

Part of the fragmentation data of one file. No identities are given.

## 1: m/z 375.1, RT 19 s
strong (>30%): 53.1 59.0 64.0 72.4 83.4 95.0 113.9 134.0 159.7 221.3 226.8 283.1

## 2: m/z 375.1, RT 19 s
strong (>30%): 207.1 216.4
medium (5-30%): 57.8 66.4 68.8 79.0 86.0 172.6 216.4

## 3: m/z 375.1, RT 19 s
strong (>30%): 54.5 61.0 79.9 83.8 84.8 120.2 140.8 214.7 221.3

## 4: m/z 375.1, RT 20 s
strong (>30%): 54.7 61.0 198.3 221.3 244.4 261.7 296.8

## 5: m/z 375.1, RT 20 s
strong (>30%): 216.4
medium (5-30%): 52.6 54.6 79.2 112.9 146.0 151.1 279.6 368.5

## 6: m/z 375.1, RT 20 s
strong (>30%): 67.9 106.8 106.9 198.3 221.3 228.5 299.4

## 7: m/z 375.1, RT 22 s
strong (>30%): 65.4 80.6 102.5 116.1 134.1 140.1 193.7 221.3

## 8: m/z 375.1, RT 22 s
strong (>30%): 104.6 110.4 128.0 130.9 152.8 221.3 258.5

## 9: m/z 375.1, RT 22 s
strong (>30%): 216.4
medium (5-30%): 82.1 119.0 204.9 216.4 319.0 331.5

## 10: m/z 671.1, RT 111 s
strong (>30%): 125.0
medium (5-30%): 64.0 88.1 144.1 161.4 169.0 175.1 232.7 254.1 532.7

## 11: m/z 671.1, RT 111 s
strong (>30%): 169.0 313.1
medium (5-30%): 50.8 51.4 63.7 64.9 110.8 159.8 304.3 465.1

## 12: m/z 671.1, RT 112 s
strong (>30%): 125.0
medium (5-30%): 50.3 52.2 100.4 111.6 124.3 128.0 177.2 186.9 221.3 353.5 441.1
